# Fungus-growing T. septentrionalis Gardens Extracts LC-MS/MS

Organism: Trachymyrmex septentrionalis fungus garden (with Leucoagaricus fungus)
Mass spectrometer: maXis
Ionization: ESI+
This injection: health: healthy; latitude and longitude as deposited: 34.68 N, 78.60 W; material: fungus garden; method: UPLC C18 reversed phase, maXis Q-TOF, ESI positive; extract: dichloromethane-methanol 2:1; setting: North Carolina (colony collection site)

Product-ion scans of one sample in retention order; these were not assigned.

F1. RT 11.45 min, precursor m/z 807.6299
133.9646	12%
199.9870	10%
219.1588	11%
282.0450	13%
282.9838	10%
340.3371	11%
739.3718	10%
739.4536	21%
740.4453	17%
807.6409	100%

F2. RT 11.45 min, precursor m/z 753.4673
142.9505	14%
198.9753	60%
213.1506	14%
435.2084	13%
454.9702	14%
547.2950	15%
713.3976	15%
713.4567	100%
751.4372	26%
753.4702	38%

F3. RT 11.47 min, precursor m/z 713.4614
148.1087	13%
191.9953	13%
193.0130	13%
194.9997	40%
353.2842	14%
452.4415	15%
523.4905	13%
545.3069	14%
551.5164	14%
713.4708	100%

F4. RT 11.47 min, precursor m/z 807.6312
158.9718	25%
177.0844	21%
198.9751	100%
254.9913	31%
281.2622	26%
302.9671	29%
739.4210	62%
739.4557	64%
741.4482	24%
789.1515	21%

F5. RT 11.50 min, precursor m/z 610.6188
281.2784	30%
282.2626	76%
283.2683	16%
299.2997	39%
309.3318	32%
310.3056	100%
327.3331	41%
328.3294	27%
442.9460	21%
608.6444	19%

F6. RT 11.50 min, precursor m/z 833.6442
141.0486	5%
198.9684	8%
344.2203	6%
354.9944	6%
389.1718	5%
415.0862	5%
673.2353	5%
767.4652	12%
767.5023	8%
833.6362	100%

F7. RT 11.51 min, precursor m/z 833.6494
182.9991	5%
198.9748	9%
262.1415	5%
379.0490	4%
613.4162	5%
649.0541	5%
705.0345	5%
767.3867	6%
767.4535	5%
833.6421	100%

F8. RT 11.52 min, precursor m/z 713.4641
120.9657	31%
192.0111	20%
195.0021	100%
275.8467	20%
299.2337	20%
299.2582	19%
350.8957	17%
523.4691	42%
711.4175	20%
711.4648	16%

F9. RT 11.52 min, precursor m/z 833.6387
175.1137	4%
198.9740	3%
309.2569	4%
471.1229	4%
482.3482	4%
589.3569	3%
767.4810	8%
767.5842	4%
769.5170	3%
833.6385	100%

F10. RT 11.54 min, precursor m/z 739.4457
155.1770	21%
194.9946	23%
198.9745	100%
401.2136	22%
691.4927	29%
737.0939	23%
737.5113	41%
737.5778	31%
737.6164	39%
739.4480	81%

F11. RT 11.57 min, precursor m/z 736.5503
181.9973	22%
198.9716	100%
199.0514	13%
327.0759	23%
409.1807	13%
423.2000	27%
666.0686	16%
669.9537	13%
691.5043	48%
692.4834	20%

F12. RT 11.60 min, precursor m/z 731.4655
111.1207	13%
194.9965	100%
321.2497	13%
355.1650	13%
646.4127	17%
661.3131	16%
727.5731	14%
728.4764	14%
729.4260	14%
729.5660	15%

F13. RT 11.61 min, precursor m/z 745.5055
194.9974	100%
196.0011	9%
371.7319	9%
401.2121	13%
419.2047	12%
447.2422	11%
521.2467	8%
551.5140	24%
677.4367	9%
745.4957	25%

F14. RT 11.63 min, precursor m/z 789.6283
101.0665	10%
371.3123	12%
404.0908	12%
523.1851	10%
687.0278	11%
720.4490	12%
745.1266	16%
751.3339	12%
788.0478	12%
789.6321	100%

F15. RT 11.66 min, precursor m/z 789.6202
179.1674	7%
216.9795	6%
415.0015	6%
533.2911	6%
721.9490	6%
728.5504	10%
745.5103	6%
765.3381	8%
786.5214	6%
789.6236	100%

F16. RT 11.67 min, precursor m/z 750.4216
194.9893	6%
198.9707	5%
566.3055	4%
694.3289	5%
709.3694	100%
710.3682	41%
711.2193	4%
711.3755	57%
712.3721	22%
713.4736	6%

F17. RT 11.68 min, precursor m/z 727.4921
133.0982	20%
195.0033	41%
537.4801	20%
587.5569	16%
685.4595	21%
686.4410	20%
725.4534	27%
725.4908	14%
725.8344	17%
727.4843	100%

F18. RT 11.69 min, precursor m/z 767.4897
198.9757	81%
400.0305	17%
571.3250	22%
588.3289	17%
727.4791	43%
728.4926	31%
763.6288	19%
764.6324	27%
765.4912	16%
767.4837	100%

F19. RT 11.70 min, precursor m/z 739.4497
198.9752	100%
216.9856	18%
287.2036	22%
327.0478	18%
357.9026	15%
423.1931	22%
453.2280	17%
565.3118	17%
692.4932	25%
739.4492	72%

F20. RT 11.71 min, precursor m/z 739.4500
115.9657	14%
121.0967	14%
143.0769	17%
198.9716	100%
475.2351	16%
565.3482	20%
691.4769	18%
692.4764	21%
692.5104	18%
739.4472	85%

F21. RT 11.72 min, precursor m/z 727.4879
176.9901	14%
195.0037	19%
313.2612	11%
319.1903	10%
551.5178	9%
686.4474	13%
725.1962	13%
725.4698	19%
725.5319	14%
727.4849	100%

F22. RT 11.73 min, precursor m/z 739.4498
198.9805	80%
287.2062	12%
312.3033	11%
320.1237	11%
475.2498	22%
476.2487	11%
497.2631	13%
692.4633	12%
693.5212	13%
739.4546	100%

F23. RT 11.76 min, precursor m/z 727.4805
195.0040	7%
283.1855	4%
365.3429	4%
535.4865	4%
537.4915	3%
551.4975	5%
725.1714	7%
725.4706	10%
725.8708	3%
727.4718	100%

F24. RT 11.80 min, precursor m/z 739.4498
198.9771	100%
216.9787	27%
287.1765	13%
299.2527	24%
377.2299	16%
423.1939	14%
475.2527	36%
476.2498	13%
498.2302	13%
523.4712	16%

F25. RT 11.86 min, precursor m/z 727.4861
132.9824	2%
192.1750	2%
194.9960	7%
299.2642	2%
529.4364	2%
725.2507	2%
725.4511	3%
725.5283	2%
725.6158	2%
727.4775	100%

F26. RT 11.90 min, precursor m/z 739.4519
111.0731	11%
181.9899	11%
198.9763	100%
206.0181	11%
269.1227	11%
377.1244	14%
497.2165	18%
523.4526	13%
736.4331	11%
737.5571	18%

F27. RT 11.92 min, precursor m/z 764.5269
195.0101	19%
198.9650	22%
453.2263	30%
454.2122	20%
579.3544	73%
705.4928	58%
706.5025	52%
727.4606	100%
727.4934	91%
728.4794	18%

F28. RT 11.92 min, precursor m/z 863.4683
158.9691	11%
477.0304	13%
727.4761	100%
728.4766	49%
728.5100	43%
730.4693	16%
831.3989	11%
842.8896	13%
860.9468	13%
861.6127	17%

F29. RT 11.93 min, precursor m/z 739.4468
177.0006	31%
191.9982	26%
198.9799	100%
226.9559	29%
287.1720	42%
401.2130	28%
475.2602	55%
497.2237	43%
541.2792	24%
661.6904	30%

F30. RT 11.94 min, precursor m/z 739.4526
198.9754	100%
201.0400	55%
216.9748	76%
287.1999	55%
423.1834	69%
475.2340	71%
497.2044	63%
564.5123	44%
633.5332	45%
737.4750	46%

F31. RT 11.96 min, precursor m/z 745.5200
194.9996	100%
196.0061	8%
198.9707	10%
220.1016	8%
447.2064	8%
551.4756	15%
551.5116	11%
551.6043	8%
575.0967	8%
743.4660	12%

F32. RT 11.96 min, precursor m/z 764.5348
198.9749	22%
271.2566	9%
313.2274	9%
580.3621	13%
705.4301	9%
705.4971	45%
706.4935	15%
706.5142	18%
727.4868	100%
761.7948	11%

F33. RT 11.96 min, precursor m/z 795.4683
299.2650	15%
311.0540	18%
389.1414	14%
490.9886	14%
499.1719	14%
709.4869	18%
727.4822	100%
728.4836	59%
762.4506	13%
793.4807	75%

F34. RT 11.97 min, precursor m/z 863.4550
217.0991	13%
299.2782	22%
431.1568	15%
474.9775	14%
620.2469	15%
727.4023	30%
727.4678	98%
727.5001	100%
728.4854	100%
860.9426	36%

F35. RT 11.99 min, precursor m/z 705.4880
159.1082	24%
167.9756	21%
236.9754	16%
327.0852	45%
449.2676	16%
453.2213	47%
454.2186	22%
579.3503	100%
580.3661	25%
705.4936	98%

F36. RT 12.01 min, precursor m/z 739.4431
129.9899	10%
131.0805	10%
155.0130	11%
198.9721	87%
368.3125	10%
380.3682	11%
475.2262	17%
497.2419	10%
737.5038	12%
739.4448	100%

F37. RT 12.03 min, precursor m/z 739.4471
194.9943	27%
198.9144	21%
198.9747	100%
199.9791	26%
299.2547	39%
419.2237	25%
469.1516	29%
665.4427	23%
721.4663	21%
737.4789	24%

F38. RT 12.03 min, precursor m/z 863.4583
156.1357	13%
374.3011	18%
381.2599	14%
429.0954	16%
727.4679	100%
727.5188	52%
727.5879	28%
728.4788	65%
729.4436	17%
832.5853	14%

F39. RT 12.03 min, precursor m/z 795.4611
161.0225	16%
198.9786	18%
453.1389	16%
727.4770	100%
728.3780	15%
728.4685	62%
728.5209	35%
729.4643	15%
793.4779	14%
793.5519	15%

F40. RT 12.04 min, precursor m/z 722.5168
167.9842	24%
195.0109	38%
453.2249	31%
579.3700	46%
580.3654	47%
584.2740	26%
700.1843	25%
705.5135	100%
706.5007	32%
709.7892	29%

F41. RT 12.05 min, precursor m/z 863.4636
183.1048	17%
437.1073	10%
556.2267	9%
603.3856	17%
612.0369	10%
688.0488	9%
706.5085	10%
727.4804	100%
728.4779	51%
729.4935	36%

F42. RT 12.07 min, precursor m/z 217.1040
155.9972	84%
161.0818	27%
172.1086	73%
174.1289	100%
200.1159	44%

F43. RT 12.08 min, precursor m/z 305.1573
194.0854	40%
219.0176	27%
303.1312	100%

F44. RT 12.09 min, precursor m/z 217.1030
128.0583	8%
129.1140	12%
160.0949	10%
171.1013	8%
173.1039	10%
190.1898	5%
198.1169	3%
201.0909	7%
217.1050	100%

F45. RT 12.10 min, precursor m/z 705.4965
327.0719	32%
355.0673	12%
401.1930	12%
453.2237	49%
455.2278	13%
466.2369	12%
579.3555	100%
580.3591	50%
581.3575	11%
705.4892	74%

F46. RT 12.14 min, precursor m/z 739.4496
194.9953	10%
198.8590	6%
198.9735	100%
216.9883	12%
423.2017	7%
475.2407	11%
497.2122	17%
523.4955	7%
549.5088	8%
564.5257	7%

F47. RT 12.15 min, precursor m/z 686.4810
111.1118	24%
120.9656	48%
164.0067	100%
401.2208	21%
523.4788	86%
531.4377	13%
545.4693	46%
546.4782	18%
643.4410	29%
686.4778	31%

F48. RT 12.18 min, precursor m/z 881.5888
150.0528	28%
156.0414	92%
168.0642	63%
198.0516	100%
248.0338	21%
266.0426	50%
284.0534	66%
305.0925	24%
323.1014	71%
341.1097	88%

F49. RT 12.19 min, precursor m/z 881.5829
150.0532	20%
156.0433	65%
168.0639	46%
198.0509	59%
248.0278	18%
266.0406	23%
284.0493	35%
305.0916	24%
323.0966	74%
341.1122	100%

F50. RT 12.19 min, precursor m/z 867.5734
142.0225	22%
166.0267	24%
168.0656	100%
184.0341	44%
193.0947	23%
266.0359	32%
284.0506	32%
291.0708	68%
309.0853	45%
327.0928	52%

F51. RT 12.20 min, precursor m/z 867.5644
142.0235	29%
168.0631	100%
184.0339	39%
248.0320	27%
249.0611	25%
266.0367	21%
284.0529	31%
291.0775	50%
309.0827	32%
327.0957	33%

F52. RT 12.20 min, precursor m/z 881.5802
150.0513	11%
156.0419	72%
168.0672	69%
198.0529	50%
248.0325	28%
266.0435	18%
284.0507	55%
305.0949	18%
323.0980	71%
341.1100	100%

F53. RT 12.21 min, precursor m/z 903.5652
162.9778	5%
190.0446	11%
288.0267	8%
306.0330	100%
307.0364	5%
563.4699	6%
846.5033	29%
847.5137	16%
848.5273	5%
903.5732	18%

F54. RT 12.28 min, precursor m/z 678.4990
109.1035	18%
151.1476	11%
207.2136	17%
225.2298	13%
299.2588	12%
523.4728	100%
524.4622	40%
524.4913	37%
525.5076	11%
535.4658	16%

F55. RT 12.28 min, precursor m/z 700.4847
111.1067	18%
194.9972	18%
419.2163	22%
523.4686	100%
524.4984	18%
545.4539	84%
546.4642	27%
643.4228	30%
644.4368	23%
700.4904	29%

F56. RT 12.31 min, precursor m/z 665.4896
95.0829	11%
97.0639	11%
301.2772	9%
422.2580	8%
509.4745	17%
511.4722	10%
523.4676	100%
524.4837	42%
622.0322	68%
623.0540	20%

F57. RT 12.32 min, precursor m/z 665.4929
95.0917	8%
97.0997	8%
111.1165	11%
125.1305	8%
137.1292	18%
138.1355	8%
268.2584	15%
523.4742	72%
524.4700	43%
622.0277	100%

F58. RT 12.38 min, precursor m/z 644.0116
189.0331	16%
242.8233	10%
244.9488	11%
330.9833	10%
437.7254	14%
439.7329	11%
479.1837	11%
510.7386	11%
525.7379	17%
644.0206	100%

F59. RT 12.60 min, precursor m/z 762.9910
540.0231	30%
602.0200	30%
677.8528	24%
677.9517	100%
693.9631	16%
695.9540	38%
695.9863	38%
721.9388	79%
722.9575	20%
739.9644	28%

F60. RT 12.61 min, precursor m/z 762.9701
230.8894	15%
328.8052	12%
539.9937	27%
602.0168	54%
677.9591	100%
695.9827	37%
696.9795	12%
705.9728	34%
721.9527	42%
739.9521	18%

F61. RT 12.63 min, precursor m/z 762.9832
104.9545	18%
602.0518	29%
603.0318	24%
622.0515	21%
675.9866	15%
677.9659	100%
679.9744	16%
696.0063	38%
721.9579	59%
739.9575	19%

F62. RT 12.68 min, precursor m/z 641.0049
319.8051	29%
336.8106	27%
342.8726	27%
419.4717	41%
420.7368	28%
502.6727	31%
549.2187	42%
602.0290	100%
603.0346	46%
622.0731	33%

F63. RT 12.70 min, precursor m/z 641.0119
248.8976	55%
326.8025	53%
359.9337	73%
413.8476	62%
464.6815	53%
518.0215	61%
525.8241	75%
556.6792	53%
601.9537	71%
602.0057	100%

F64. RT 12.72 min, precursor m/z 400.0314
115.9590	100%
117.9594	16%
133.9667	29%
161.9706	11%
229.9366	16%
246.9206	12%
247.9289	19%
331.9522	11%
373.9714	12%
393.9627	20%

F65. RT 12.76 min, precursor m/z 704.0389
488.8943	20%
506.8534	27%
582.7900	20%
601.9860	20%
621.9939	17%
625.7289	18%
643.5946	17%
644.0181	100%
645.0212	37%
646.0383	19%

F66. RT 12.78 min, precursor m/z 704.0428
116.9659	25%
286.9742	16%
288.9666	16%
317.9657	20%
322.8375	19%
536.9819	21%
641.0148	23%
644.0034	100%
645.0178	17%
679.0157	16%

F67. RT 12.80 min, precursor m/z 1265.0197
355.0451	13%
622.0316	18%
643.9918	100%
644.0474	43%
644.9700	12%
645.0931	19%
777.5502	12%
793.6477	12%
800.6331	12%
846.9340	13%

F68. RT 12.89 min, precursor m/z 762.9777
539.9996	25%
602.0240	40%
622.0277	18%
675.9442	24%
677.9620	83%
695.9775	25%
721.8984	21%
721.9743	100%
722.9504	21%
740.0048	34%

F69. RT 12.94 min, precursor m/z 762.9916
602.0120	70%
622.0309	27%
677.9768	100%
678.9748	38%
693.9564	24%
695.9725	61%
721.9542	91%
722.9241	25%
722.9658	27%
739.9606	53%

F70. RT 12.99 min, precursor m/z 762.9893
539.9933	22%
602.0338	32%
677.8317	20%
677.9637	100%
695.9033	21%
695.9949	43%
721.9446	28%
721.9930	35%
722.9658	26%
739.9542	21%

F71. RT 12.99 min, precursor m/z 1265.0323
352.0250	17%
622.0278	22%
644.0201	100%
644.9479	18%
644.9985	23%
645.0161	26%
648.8558	17%
730.9330	19%
783.5778	23%
811.9792	17%

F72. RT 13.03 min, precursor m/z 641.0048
283.8961	16%
287.9800	15%
492.5394	16%
518.0135	15%
532.7418	14%
544.0842	13%
553.7097	23%
562.0012	16%
583.8474	17%
602.0242	100%

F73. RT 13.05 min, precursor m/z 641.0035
167.0231	25%
329.9824	24%
445.8777	22%
540.0118	38%
581.9854	30%
602.0157	100%
602.9973	27%
604.0255	17%
619.9628	28%
640.9950	70%

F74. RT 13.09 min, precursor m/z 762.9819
538.0222	21%
540.0033	37%
602.0279	48%
622.0547	23%
677.9651	100%
678.9949	32%
695.9714	84%
721.9620	89%
739.9187	21%
739.9620	38%

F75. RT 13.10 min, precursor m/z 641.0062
298.9876	17%
329.9767	17%
350.8911	16%
436.9685	19%
448.7755	17%
455.9855	20%
459.8082	14%
519.0411	18%
602.0177	100%
603.0472	19%

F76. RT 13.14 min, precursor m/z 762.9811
477.9981	11%
602.0252	29%
622.0390	17%
677.9698	100%
678.9684	11%
695.9684	24%
696.0109	11%
697.0237	13%
721.9597	48%
739.9506	18%

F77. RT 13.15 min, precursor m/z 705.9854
310.8470	13%
571.7330	14%
582.9859	14%
589.6840	13%
602.0212	35%
622.0129	24%
643.9952	100%
644.9775	17%
665.9721	14%
705.9846	83%

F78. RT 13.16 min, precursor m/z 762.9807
519.9937	20%
541.0049	18%
602.0292	58%
622.0337	19%
637.9435	21%
677.9672	74%
695.9507	31%
696.0012	40%
721.9535	100%
739.9963	26%

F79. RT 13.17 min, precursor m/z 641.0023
250.9418	13%
310.9883	12%
465.9339	14%
528.7308	12%
529.1105	15%
600.7244	14%
602.0217	100%
602.0930	23%
602.9772	13%
603.0173	27%

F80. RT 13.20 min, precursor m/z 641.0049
248.9730	16%
400.9059	19%
451.0285	18%
477.9802	14%
516.6921	18%
582.0319	17%
583.0320	16%
602.0244	100%
603.9996	14%
641.0066	22%

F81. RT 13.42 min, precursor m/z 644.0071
373.9555	15%
498.0167	16%
539.9805	18%
599.9814	20%
601.9709	15%
602.0418	43%
603.0051	19%
635.9792	15%
639.9747	19%
644.0008	100%

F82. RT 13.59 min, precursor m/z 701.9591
248.7854	22%
292.8615	13%
476.0009	15%
602.0046	38%
602.0565	16%
602.2158	14%
644.0427	100%
645.0746	14%
656.9517	11%
658.0104	12%

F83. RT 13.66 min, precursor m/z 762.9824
477.9924	38%
502.0077	23%
540.0018	36%
602.0200	40%
622.0267	25%
677.9642	100%
695.9888	19%
721.9577	78%
722.9709	24%
739.9566	42%

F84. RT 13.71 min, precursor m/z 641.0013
359.0985	20%
391.8477	23%
437.7369	19%
576.9196	16%
582.0086	25%
601.9414	21%
602.0084	100%
603.0098	54%
619.9500	18%
637.8820	19%

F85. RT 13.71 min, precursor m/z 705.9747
230.0145	23%
387.3032	18%
450.9375	15%
533.9603	18%
582.0102	24%
602.0332	54%
622.0361	15%
643.9920	100%
645.0003	17%
686.9873	16%

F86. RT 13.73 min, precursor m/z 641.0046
371.9701	10%
372.8528	8%
435.9671	10%
530.7032	8%
557.2540	13%
582.0063	9%
601.9190	15%
602.0082	100%
603.0217	14%
621.9731	8%

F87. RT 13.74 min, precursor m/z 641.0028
257.9312	24%
371.9618	26%
450.2508	27%
456.0372	28%
501.7376	27%
518.0046	28%
601.9623	32%
602.0371	100%
603.0356	58%
638.0209	34%

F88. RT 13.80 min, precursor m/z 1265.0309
486.8141	10%
549.7582	9%
585.7840	10%
598.7859	11%
618.0794	9%
623.0827	12%
644.0151	100%
645.0109	22%
646.0419	17%
1033.3719	13%

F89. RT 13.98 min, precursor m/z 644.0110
213.9123	31%
311.9587	30%
435.0887	28%
445.8824	27%
540.0716	26%
582.0294	27%
601.9577	27%
602.0172	100%
603.0087	31%
640.9916	42%
